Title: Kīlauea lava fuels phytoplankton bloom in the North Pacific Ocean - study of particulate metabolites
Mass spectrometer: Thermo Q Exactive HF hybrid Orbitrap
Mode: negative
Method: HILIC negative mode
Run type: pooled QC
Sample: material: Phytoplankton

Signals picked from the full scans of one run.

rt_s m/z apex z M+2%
785 61.0101 9.4e4 - -
787 171.0155 2.6e5 - -
787 60.9475 1.4e5 - -
788 114.9352 3.0e5 - -
788 60.9779 8.3e4 - -
788 276.9888 6.6e4 - -
789 129.0548 7.4e4 - -
790 60.9794 1.3e5 - -
790 61.0095 1.3e5 - -
790 87.0076 8.8e4 - -
790 115.0026 5.9e4 - -
791 214.0805 2.3e5 - -
791 61.0272 2.0e5 - -
792 101.0233 2.6e5 - -
792 145.0135 1.9e5 - -
792 101.0598 1.7e5 - -
793 172.9763 9.3e4 - -
793 96.9591 5.6e4 - -
794 214.9335 9.1e4 - -
794 61.0359 8.7e4 - -
794 170.9963 5.8e4 - -
795 227.7576 1.3e5 - -
795 60.9736 1.2e5 - -
795 208.9343 5.1e4 - -
796 60.8694 3.1e5 - -
797 152.0346 8.7e4 - -
799 179.0557 1.8e5 - -
799 61.0055 8.5e4 - -
799 60.9630 8.3e4 - -
800 83.0240 2.2e5 - -
800 60.9739 1.3e5 - -
802 114.9007 7.4e4 - -
802 155.9998 5.2e4 - -
803 214.0808 2.4e5 - -
803 84.0079 8.7e4 - -
803 117.0912 7.1e4 - -
804 174.9406 2.0e5 - -
804 151.0394 7.2e4 - -
807 149.9619 1.2e5 - -
807 256.8910 1.0e5 - -
807 98.0237 8.3e4 - -
808 61.1146 2.9e5 - -
808 160.9786 8.6e4 - -
809 214.0820 2.0e5 - -
810 334.8642 8.0e4 - -
811 133.9843 1.6e5 - -
811 117.0398 6.2e4 - -
811 223.7979 5.8e4 - -
812 109.0397 1.8e5 - -
812 187.9304 7.0e4 - -
814 60.9672 2.9e5 - -
814 75.9934 2.7e5 - -
814 61.0270 1.7e5 - -
814 103.0027 1.6e5 - -
814 171.1385 1.1e5 - -
814 61.0225 8.3e4 - -
814 140.9184 1.0e5 - -
814 61.0096 1.0e5 - -
814 103.0391 6.3e4 - -
816 115.0027 1.1e5 - -
817 134.9810 1.4e5 - -
817 89.0233 8.6e4 - -
817 312.8761 7.2e4 - -
817 171.1020 6.0e4 - -
818 60.9571 1.7e5 - -
818 239.1404 5.7e4 - -
819 166.9275 6.6e4 - -
820 208.9498 1.5e5 - -
822 83.0240 2.3e5 - -
822 96.9590 2.1e5 - -
822 117.9278 1.9e5 - -
822 342.8534 6.5e4 - -
823 92.0495 1.1e5 - -
825 227.7549 1.3e5 - -
825 100.9846 6.2e4 - -
826 213.0736 2.2e5 - -
826 178.8147 6.0e4 - -
827 227.7591 1.1e5 - -
828 111.0190 6.8e4 - -
829 129.0912 1.3e5 - -
829 306.9004 8.4e4 - -
829 155.9997 8.1e4 - -
830 188.9814 5.0e4 - -
831 60.9475 1.7e5 - -
832 89.0233 9.5e4 - -
833 214.0819 2.1e5 - -
833 164.9388 1.8e5 - -
833 158.0076 1.7e5 - -
833 61.0359 1.6e5 - -
833 60.9744 1.1e5 - -
833 250.1453 7.7e4 - -
834 210.0594 1.7e5 - -
834 152.0347 7.0e4 - -
835 143.1070 2.1e5 - -
835 60.9636 9.0e4 - -
835 102.0550 4.9e4 - -
837 133.0174 1.2e5 - -
837 214.9335 9.5e4 - -
837 199.1700 8.8e4 - -
838 234.9476 6.0e4 - -
839 115.0027 7.1e4 - -
840 60.9670 3.0e5 - -
840 212.8345 1.2e5 - -
840 279.8897 1.1e5 - -
841 107.0492 1.0e5 - -
841 192.9719 1.0e5 - -
841 283.6298 8.5e4 - -
841 184.9375 5.3e4 - -
842 121.0285 1.8e5 - -
842 84.0079 5.7e4 - -
842 184.0070 4.9e4 - -
843 61.0180 2.3e5 - -
843 150.9375 6.4e4 - -
844 60.9671 3.0e5 - -
845 102.9876 2.5e5 - -
845 283.6375 9.0e4 - -
845 133.0174 6.7e4 - -
846 60.9475 1.7e5 - -
846 188.9540 1.2e5 - -
846 111.0190 4.9e4 - -
848 215.0741 3.2e5 - -
848 207.9531 1.3e5 - -
848 264.9434 1.2e5 - -
848 92.0495 1.2e5 - -
848 92.9588 1.0e5 - -
848 134.9597 8.0e4 - -
849 60.8695 3.1e5 - -
849 160.9786 7.6e4 - -
850 103.9979 2.1e5 - -
851 109.0397 2.4e5 - -
852 134.8937 2.4e5 - -
852 61.0087 1.3e5 - -
852 99.9247 1.1e5 - -
852 117.0184 7.5e4 - -
853 91.0290 1.1e5 - -
853 152.0346 7.1e4 - -
854 367.0367 2.3e5 - -
854 61.0097 1.4e5 - -
854 94.9631 8.4e4 - -
854 342.8531 7.7e4 - -
854 199.1701 6.8e4 - -
855 190.9184 2.0e5 - -
855 234.9473 8.0e4 - -
856 61.0269 1.9e5 - -
856 133.0175 9.7e4 - -
857 190.9746 2.4e5 - -
857 306.9002 8.9e4 - -
857 216.8302 6.1e4 - -
858 271.9011 1.1e5 - -
859 135.9442 2.2e5 - -
859 115.0391 1.2e5 - -
861 60.9568 2.2e5 - -
861 156.9425 1.5e5 - -
861 102.9877 2.1e5 - -
862 149.0084 2.6e5 - -
862 105.9349 1.5e5 - -
862 223.0457 1.1e5 - -
863 176.9563 1.5e5 - -
863 272.9247 1.5e5 - -
864 157.0151 2.0e5 - -
864 256.8910 1.2e5 - -
864 314.8819 1.2e5 - -
864 262.9022 8.2e4 - -
865 141.0007 1.7e5 - -
865 283.8805 1.4e5 - -
865 150.9587 1.3e5 - -
866 284.2684 1.1e5 - -
872 60.9475 1.6e5 - -
875 195.6299 2.8e5 - -
875 213.0729 3.2e5 - -
875 532.7699 3.1e5 - -
878 138.9368 2.9e5 - -
884 96.9095 3.1e5 - -
884 116.9334 2.5e5 - -
886 60.9475 2.2e5 - -
891 532.7696 2.6e5 - -
891 60.9567 2.4e5 - -
891 138.9840 2.4e5 - -
892 117.0184 2.5e5 - -
893 96.9233 2.0e5 - -
894 334.8353 2.3e5 - -
894 308.0487 2.1e5 - -
895 60.9673 2.7e5 - -
895 314.1448 1.2e5 - -
896 60.9740 1.3e5 - -
897 97.0300 2.6e5 - -
897 278.8807 1.8e5 - -
898 214.0805 3.1e5 - -
898 138.0187 1.7e5 - -
898 218.9051 1.3e5 - -
899 97.0473 1.4e5 - -
900 61.0359 2.2e5 - -
900 210.0594 1.7e5 - -
901 550.7445 1.3e5 - -
902 259.8399 3.2e5 - -
902 88.0029 1.7e5 - -
903 249.9706 1.4e5 - -
903 436.8117 1.1e5 - -
904 61.0053 1.1e5 - -
904 87.0077 7.9e4 - -
